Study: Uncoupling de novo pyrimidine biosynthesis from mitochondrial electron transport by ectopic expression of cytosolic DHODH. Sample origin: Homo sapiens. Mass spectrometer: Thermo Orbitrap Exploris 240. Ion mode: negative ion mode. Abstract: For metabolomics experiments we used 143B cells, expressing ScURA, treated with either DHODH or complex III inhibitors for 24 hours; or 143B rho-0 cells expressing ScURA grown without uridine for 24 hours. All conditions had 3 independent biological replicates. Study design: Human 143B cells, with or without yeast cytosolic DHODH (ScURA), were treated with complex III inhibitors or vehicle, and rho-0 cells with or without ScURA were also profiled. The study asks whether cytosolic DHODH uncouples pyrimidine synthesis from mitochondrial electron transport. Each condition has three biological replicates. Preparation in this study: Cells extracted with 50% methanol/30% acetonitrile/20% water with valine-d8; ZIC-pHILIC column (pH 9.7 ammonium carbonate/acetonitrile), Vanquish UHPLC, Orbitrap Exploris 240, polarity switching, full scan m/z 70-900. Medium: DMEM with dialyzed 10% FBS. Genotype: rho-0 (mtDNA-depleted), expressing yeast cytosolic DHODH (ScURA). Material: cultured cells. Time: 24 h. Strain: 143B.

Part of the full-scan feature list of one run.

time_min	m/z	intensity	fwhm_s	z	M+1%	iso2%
0.41	61.997	6.4e6	4	-	-	-
0.49	60.993	4.3e8	8	1	2	-
0.51	60.993	4.4e8	4	1	2	-
0.54	60.993	4.3e8	7	1	0	-
0.63	60.993	4.2e8	4	-	-	-
0.67	60.993	4.2e8	4	-	-	-
0.70	60.993	4.3e8	4	-	-	-
0.76	60.993	4.4e8	4	-	-	-
0.81	60.993	4.4e8	9	1	0	-
0.81	61.997	6.6e6	4	-	-	-
0.90	60.993	4.4e8	11	1	0	1
0.90	61.997	6.4e6	3	-	-	-
0.95	60.992	2.2e6	10	-	-	-
1.05	60.993	4.3e8	8	1	0	-
1.08	747.518	2.8e6	6	1	45	18
1.08	885.550	2.5e6	6	1	59	19
1.08	883.534	2.3e6	6	1	51	-
1.08	764.526	1.4e6	12	1	43	-
1.09	473.282	8.9e6	7	1	31	-
1.09	61.996	7.5e6	25	-	-	-
1.11	60.994	4.7e6	4	-	-	-
1.11	655.422	1.3e6	7	-	-	-
1.14	792.539	5.2e6	20	1	48	12
1.14	818.555	3.3e6	19	1	43	-
1.14	846.587	3.1e6	21	1	49	19
1.14	844.571	1.4e6	15	1	38	-
1.15	820.571	6.3e6	20	1	44	15
1.15	766.521	1.4e6	20	1	51	17
1.17	311.169	3.3e6	15	-	-	-
1.17	325.184	3.1e6	17	1	21	-
1.17	339.199	1.7e6	18	1	24	-
1.18	62.997	5.4e6	34	-	-	-
1.21	277.184	4.3e6	11	1	16	6
1.21	291.200	3.2e6	15	-	-	-
1.21	305.216	1.5e6	15	1	25	-
1.23	265.148	1.1e7	13	1	12	5
1.23	60.992	3.4e6	18	-	-	-
1.23	297.153	1.8e6	13	1	16	-
1.25	283.264	1.9e7	24	1	19	-
1.25	281.249	2.8e6	20	-	-	-
1.26	60.993	4.1e8	5	-	-	-
1.26	255.233	4.5e7	22	1	18	1
1.28	277.181	4.6e6	11	1	19	-
1.29	293.176	6.8e6	10	1	16	-
1.29	227.202	2.5e6	14	-	-	-
1.29	309.170	1.3e6	11	-	-	-
1.29	528.273	1.3e6	21	-	-	-
1.31	60.993	4.0e8	7	1	2	-
1.37	192.049	4.4e6	4	1	12	4
1.37	157.123	3.1e6	8	1	8	-
1.40	60.993	4.1e8	7	1	2	-
1.40	333.091	7.3e6	7	1	17	5
1.40	282.098	3.3e6	8	1	14	-
1.40	185.075	1.7e6	10	2	24	-
1.42	192.049	5.3e6	7	1	10	3
1.42	289.102	1.3e6	8	1	16	-
1.45	60.993	4.1e8	7	1	2	-
1.46	242.176	3.7e6	7	1	15	-
1.51	178.067	1.5e6	7	-	-	-
1.51	228.160	1.4e6	5	-	-	-
1.53	60.993	4.0e8	4	1	2	1
1.53	171.103	1.4e6	7	1	13	-
1.54	129.056	2.4e7	4	1	6	-
1.54	309.171	1.4e6	4	-	-	-
1.56	202.108	9.9e6	4	-	-	-
1.56	236.093	4.9e6	4	-	-	-
1.56	190.054	4.0e6	3	-	-	-
1.56	188.093	2.6e6	4	-	-	-
1.56	220.065	2.5e6	3	-	-	-
1.62	60.993	4.3e8	3	1	2	-
1.62	218.103	1.0e7	3	-	-	-
1.63	60.993	4.3e8	4	1	2	-
1.67	60.993	4.2e8	9	-	-	-
1.67	218.103	1.4e7	4	1	9	-
1.68	60.993	4.3e8	4	-	-	-
1.71	60.993	4.3e8	7	-	-	-
1.76	61.997	7.0e6	3	-	-	-
1.80	60.993	4.3e8	9	1	2	1
1.82	166.054	2.2e6	42	-	-	-
1.87	75.009	4.5e7	4	-	-	-
1.90	75.009	5.8e7	4	1	3	-
1.93	60.993	3.6e8	5	-	-	-
1.94	62.997	4.2e6	14	-	-	-
1.99	75.009	9.2e7	8	1	3	-
2.01	60.993	3.3e8	6	1	0	-
2.01	61.997	4.9e6	4	-	-	-
2.01	218.103	2.8e6	6	-	-	-
2.02	75.009	9.5e7	4	1	3	-
2.09	75.009	1.0e8	4	-	-	-
2.10	60.993	3.2e8	3	1	2	-
2.15	60.993	3.3e8	15	-	-	-
2.16	75.009	1.1e8	7	-	-	-
2.23	60.992	1.3e6	5	-	-	-
2.27	76.012	2.4e6	10	-	-	-
2.40	60.993	3.6e8	13	-	-	-
2.41	62.997	4.4e6	17	-	-	-
2.44	60.993	3.5e8	4	-	-	-
2.52	237.124	5.7e6	8	1	11	-
2.52	115.040	5.6e6	4	1	3	-
2.52	62.997	4.5e6	7	-	-	-
2.52	204.124	3.8e6	4	-	-	-
2.52	202.108	2.3e6	3	-	-	-
2.54	353.048	1.0e7	4	1	18	-
2.54	121.030	4.7e6	3	-	-	-
2.54	188.093	3.6e6	3	-	-	-
2.54	236.093	2.4e6	3	-	-	-
2.54	101.061	2.0e6	201	-	-	-
2.54	217.119	2.0e6	4	-	-	-
2.55	60.993	4.1e8	4	-	-	-
2.55	137.036	5.5e6	4	-	-	-
2.57	218.103	2.6e6	4	-	-	-
2.60	60.994	1.1e7	4	-	-	-
2.62	218.103	6.4e6	4	-	-	-
2.65	75.009	3.9e6	7	-	-	-
2.66	60.993	4.2e8	7	1	2	-
2.72	60.993	4.2e8	10	-	-	-
2.76	60.993	4.3e8	5	1	2	1
2.76	87.009	3.4e6	6	-	-	-
2.76	89.024	1.7e6	6	-	-	-
2.77	218.103	4.1e7	6	-	-	-
2.83	218.103	4.8e7	6	1	10	1
2.83	437.214	1.2e7	11	1	19	3
2.83	240.085	1.6e6	17	-	-	-
2.83	459.196	1.5e6	11	1	23	-
2.86	60.993	4.2e8	5	1	0	-
2.94	60.993	4.2e8	4	1	0	-
2.97	61.997	6.7e6	6	-	-	-
2.99	60.993	4.1e8	5	1	0	-
3.02	60.993	4.1e8	5	-	-	-
3.02	89.024	3.1e7	4	-	-	-
3.05	60.993	4.2e8	7	-	-	-
3.07	190.072	2.5e6	12	1	12	-
3.10	89.024	4.5e7	5	-	-	-
3.13	89.024	5.0e7	4	-	-	-
3.13	187.042	1.5e6	7	-	-	-
3.14	61.997	6.5e6	3	-	-	-
3.14	60.992	2.3e6	3	-	-	-
3.16	89.024	7.0e7	5	-	-	-
3.17	181.051	1.5e6	5	-	-	-
3.22	60.993	4.2e8	5	-	-	-
3.22	62.997	5.2e6	19	-	-	-
3.25	60.993	4.2e8	12	-	-	-
3.28	60.993	4.0e8	5	1	2	-
3.28	181.051	2.9e6	9	-	-	-
3.32	89.024	2.2e8	4	-	-	-
3.35	89.024	2.3e8	4	1	4	1
3.36	61.996	6.8e6	11	-	-	-
3.36	221.012	2.4e6	11	-	-	-
3.38	89.024	2.5e8	4	1	3	1
3.38	128.035	2.9e6	9	-	-	-
3.41	90.028	9.3e6	5	-	-	-
3.42	89.024	2.7e8	4	1	0	-
3.44	60.993	4.0e8	5	-	-	-
3.44	187.042	3.3e6	9	-	-	-
3.44	164.072	2.8e6	6	-	-	-
3.44	186.046	1.3e6	4	-	-	-
3.46	89.024	2.1e8	4	1	0	-
3.47	90.028	6.9e6	4	-	-	-
3.49	60.993	4.0e8	5	1	2	-
3.52	90.028	4.3e6	6	-	-	-
3.53	60.993	4.2e8	5	-	-	-
3.56	60.993	4.1e8	4	-	-	-
3.60	60.993	4.3e8	5	-	-	-
3.60	164.072	1.5e7	14	1	13	1
3.63	146.966	1.3e6	5	-	-	-
3.66	89.024	2.3e7	9	-	-	-
3.67	60.993	4.1e8	4	1	2	-
3.69	60.993	4.1e8	8	1	2	1
3.69	217.083	3.9e6	10	-	-	-
3.70	61.988	1.3e7	9	-	-	-
3.70	146.966	1.8e6	7	-	-	-
3.74	89.024	1.6e7	8	-	-	-
3.74	128.035	1.3e7	17	-	-	-
3.77	60.993	4.2e8	9	1	2	-
3.80	60.993	4.3e8	8	1	2	-
3.84	217.083	5.3e6	8	-	-	-
3.86	60.993	4.2e8	7	-	-	-
3.88	128.035	3.6e7	9	-	-	-
3.94	60.993	4.3e8	5	-	-	-
3.94	62.997	5.2e6	12	-	-	-
3.94	129.039	2.7e6	9	-	-	-
3.95	130.087	1.7e6	7	-	-	-
3.97	60.993	4.2e8	7	-	-	-
3.97	217.083	1.1e7	8	-	-	-
4.02	60.993	4.1e8	4	1	0	-
4.03	217.083	1.4e7	11	1	10	-
4.03	279.060	3.8e6	27	1	12	-
4.03	129.039	3.6e6	16	-	-	-
4.06	227.961	2.3e6	4	-	-	-
4.08	60.993	4.2e8	6	-	-	-
4.08	128.035	6.6e7	14	-	-	-
4.11	60.993	4.2e8	4	-	-	-
4.17	60.993	4.3e8	6	-	-	-
4.17	130.087	9.8e6	10	-	-	-
4.25	60.993	4.1e8	5	-	-	-
4.25	227.961	1.6e6	4	-	-	-
4.31	60.993	4.1e8	4	-	-	-
4.36	60.993	4.2e8	3	1	2	-
4.39	60.993	4.1e8	6	1	2	-
4.47	60.993	4.3e8	4	1	2	-
4.50	60.993	4.2e8	7	1	0	-
4.51	61.988	2.9e6	34	-	-	-
4.51	146.046	2.8e6	21	-	-	-
4.53	130.087	8.9e6	19	1	8	-
4.54	89.024	2.8e6	13	-	-	-
4.57	60.993	4.1e8	7	-	-	-
4.57	62.997	5.7e6	39	-	-	-
4.59	60.993	4.2e8	6	-	-	-
4.62	60.993	4.2e8	5	-	-	-
4.67	60.993	4.2e8	4	-	-	-
4.70	60.993	4.2e8	3	-	-	-
4.75	60.993	4.2e8	7	-	-	-
4.75	61.988	2.5e6	48	-	-	-
4.78	60.993	4.3e8	4	-	-	-
4.78	148.044	2.8e6	7	-	-	-
4.82	60.993	4.3e8	7	-	-	-
4.98	101.061	1.6e6	104	-	-	-
4.99	60.993	4.3e8	12	1	2	-
5.07	60.993	4.3e8	7	-	-	-
5.17	203.083	6.5e6	18	1	15	-
5.18	61.997	7.2e6	3	-	-	-
5.21	60.994	3.5e6	6	-	-	-
5.23	62.997	5.0e6	5	-	-	-
5.27	60.993	4.2e8	4	-	-	-
5.30	62.997	5.7e6	8	-	-	-
5.32	60.993	4.3e8	11	-	-	-
5.38	61.996	7.7e6	24	-	-	-
5.41	60.993	4.3e8	4	1	1	-
5.49	60.993	4.3e8	4	-	-	-
5.49	116.072	3.0e6	6	-	-	-
5.52	60.993	4.2e8	4	-	-	-
5.55	61.988	2.8e6	4	-	-	-
5.55	124.122	2.0e6	6	-	-	-
5.60	60.993	4.2e8	9	1	1	-
5.60	116.072	5.4e6	8	1	6	-
5.68	124.122	2.7e6	10	-	-	-
5.69	60.993	4.2e8	4	1	2	1
5.76	80.917	1.3e6	11	-	-	-
5.77	60.992	4.0e6	9	-	-	-
5.79	94.981	1.3e6	112	-	-	-
5.80	60.993	4.4e8	9	-	-	-
5.85	60.993	4.3e8	4	-	-	-
5.90	60.993	4.2e8	6	-	-	-
5.91	96.970	1.9e6	5	-	-	-
5.93	114.056	1.3e6	12	1	8	-
5.97	60.993	4.0e8	4	1	2	1
6.02	237.124	1.6e6	30	1	15	-
6.05	98.967	2.8e6	7	-	-	-
6.08	92.928	1.4e6	7	-	-	-
6.10	60.993	3.4e8	4	1	1	-
6.10	89.024	2.0e6	55	-	-	-
6.10	180.067	1.8e6	5	-	-	-
6.11	135.030	1.6e6	38	-	-	-
6.13	60.993	3.2e8	5	1	1	-
6.19	60.993	3.3e8	8	-	-	-
6.21	89.024	2.9e6	8	-	-	-
6.21	94.925	1.5e6	18	-	-	-
6.22	96.970	1.1e7	15	-	-	-
6.22	215.033	2.8e6	5	-	-	-
6.22	208.935	1.5e6	22	-	-	-
6.22	156.043	1.4e6	5	-	-	-
6.24	60.993	2.9e8	3	-	-	-
6.27	217.030	1.8e6	5	-	-	-
6.28	60.993	2.8e8	9	-	-	-
6.31	96.970	1.5e7	5	-	-	-
6.31	180.067	1.1e7	18	1	11	-
6.33	246.057	3.1e6	23	-	-	-
6.33	216.043	1.5e6	18	-	-	-
6.36	215.033	8.9e6	10	1	7	33
6.36	89.024	3.2e6	7	1	7	-
6.36	112.986	2.2e6	13	-	-	-
6.38	96.970	1.6e7	9	-	-	-
6.38	92.928	2.2e6	18	-	-	-
6.39	134.895	1.1e7	4	-	-	-
6.39	162.839	7.0e6	8	-	-	-
6.39	164.836	2.1e6	4	-	-	-
6.39	162.842	1.6e6	4	-	-	-
6.39	164.840	1.5e6	7	-	-	-
6.42	61.997	3.4e6	4	-	-	-
6.42	62.997	2.8e6	4	-	-	-
6.49	60.993	2.3e8	11	1	1	-
6.49	180.067	3.4e6	5	-	-	-
6.56	60.993	1.9e8	4	-	-	-
6.56	112.986	3.4e6	13	-	-	-
6.58	217.048	1.4e6	3	-	-	-
6.61	96.970	1.9e7	13	-	-	-
6.61	98.967	6.7e6	13	-	-	-
6.62	60.993	3.0e8	6	-	-	-
6.62	245.043	7.8e6	8	1	7	-
6.62	92.928	1.9e6	7	-	-	-
6.64	89.024	4.2e6	26	-	-	-
6.66	60.993	3.5e8	4	-	-	-
6.67	217.048	1.8e7	8	1	7	31
6.69	60.992	3.2e6	14	-	-	-
6.70	197.808	9.2e6	4	-	-	-
6.70	195.811	6.4e6	6	-	-	-
6.72	112.986	2.5e6	7	-	-	-
6.73	96.970	5.1e6	12	-	-	-
6.73	181.072	2.8e6	8	1	9	-
6.80	60.993	4.2e8	10	1	1	-
6.86	60.993	4.3e8	8	1	2	-
6.89	195.051	6.5e6	10	1	8	-
6.89	308.099	5.3e6	12	1	15	-
6.90	61.997	6.9e6	6	-	-	-
6.94	89.024	2.5e6	22	-	-	-
6.95	60.993	4.4e8	6	-	-	-
6.95	166.054	1.4e6	47	-	-	-
7.01	60.993	4.2e8	6	-	-	-
7.03	215.033	4.1e6	6	1	9	35
7.06	60.993	4.2e8	5	1	2	1
7.06	259.091	2.3e6	7	1	10	-
7.09	118.051	2.6e7	7	1	6	1
7.09	298.114	9.5e6	10	1	14	2
7.09	171.006	2.3e6	8	-	-	-
7.09	74.025	1.9e6	10	-	-	-
7.09	375.153	1.4e6	9	-	-	-
7.15	60.993	4.3e8	7	-	-	-
7.17	124.007	7.4e6	6	1	3	8
7.18	381.110	3.0e6	12	1	12	-
7.20	60.993	4.2e8	3	-	-	-
7.23	124.007	5.9e6	6	-	-	-
7.25	60.993	4.3e8	7	-	-	-
7.26	318.096	1.4e7	12	1	12	2
7.26	171.006	1.0e7	11	1	5	1
7.26	256.096	3.0e6	12	1	9	-
7.26	197.022	2.0e6	12	-	-	-
7.28	60.993	4.3e6	10	-	-	-
7.31	88.040	2.3e6	4	-	-	-
7.32	60.993	4.3e8	4	-	-	-
7.32	118.051	5.9e6	4	-	-	-
7.32	195.051	5.6e6	7	1	7	-
7.35	60.993	4.2e8	6	-	-	-
7.38	88.040	3.9e6	6	-	-	-
7.40	215.033	2.4e6	4	-	-	-
7.42	61.988	3.2e6	23	-	-	-
7.43	195.051	3.9e6	11	-	-	-
7.43	60.992	2.2e6	7	-	-	-
7.45	664.118	3.8e6	10	1	23	-
7.46	325.125	3.1e6	8	1	13	-
7.49	62.997	5.0e6	7	-	-	-
7.51	188.056	5.5e6	9	-	-	-
7.54	60.993	4.2e8	5	-	-	-
7.54	313.113	4.9e6	10	1	13	-
7.57	60.993	4.4e8	8	1	0	-
7.57	127.051	2.4e6	6	1	9	-
7.59	145.062	1.0e8	10	1	6	1
7.59	346.055	2.6e6	9	1	11	-
7.60	60.993	4.4e8	4	1	0	-
7.60	61.997	6.9e6	4	-	-	-
7.60	291.131	2.8e6	9	1	14	-
7.60	808.171	2.3e6	8	1	29	-
7.63	540.053	2.2e6	11	1	16	-
7.65	662.102	8.2e6	11	1	26	6
7.66	94.981	2.9e6	9	-	-	-
7.66	328.059	1.7e6	12	-	-	-
7.68	218.067	4.1e6	9	1	11	-
7.70	306.076	1.4e8	15	1	11	5
7.70	146.046	2.8e6	9	-	-	-
7.71	307.074	1.4e6	14	-	-	-
7.73	152.535	1.7e6	10	2	16	-
7.74	613.160	8.0e6	10	1	32	11
7.76	60.993	4.6e8	11	-	-	-
7.76	635.142	1.6e6	13	1	27	-
7.77	145.062	7.6e6	6	-	-	-
7.77	305.045	1.9e6	13	1	20	-
7.77	304.061	1.5e6	14	-	-	-
7.79	60.993	4.4e8	5	1	2	1
7.82	60.993	4.4e8	3	1	2	1
7.84	188.056	3.5e7	11	1	8	1
7.84	147.049	2.7e6	4	-	-	-
7.85	60.993	4.3e8	4	1	2	1
7.85	231.062	3.0e6	9	1	9	-
7.85	521.132	1.7e6	6	1	14	-
7.87	261.073	3.7e6	8	1	13	-
7.88	60.993	4.4e8	7	-	-	-
7.90	96.970	2.9e6	12	-	-	-
7.90	128.035	2.5e6	9	1	9	-
7.90	244.059	2.1e6	5	-	-	-
7.90	245.971	1.4e6	7	-	-	-
7.91	315.081	2.2e6	8	1	12	-
7.93	60.993	4.3e8	4	-	-	-
7.93	146.046	8.8e7	10	1	6	1
7.93	214.049	8.5e6	6	1	8	-
7.94	102.056	1.6e6	12	-	-	-
7.96	329.112	2.7e6	9	1	15	-
7.97	182.059	7.0e6	12	-	-	-
8.01	182.059	7.8e6	8	1	5	-
8.01	104.035	3.3e6	5	1	4	-
8.01	78.959	2.5e6	6	-	-	-
8.02	60.993	4.3e8	4	-	-	-
8.02	96.970	9.5e6	10	-	-	-
8.04	244.059	8.9e6	12	1	9	3
8.05	60.993	4.5e8	4	-	-	-
8.05	104.035	4.0e6	5	1	4	-
8.07	74.025	2.6e6	12	-	-	-
8.08	60.993	4.1e8	4	-	-	-
8.08	174.041	4.5e7	10	1	7	1
8.13	60.993	4.3e8	7	-	-	-
8.16	62.997	5.4e6	60	-	-	-
8.19	60.993	4.3e8	7	-	-	-
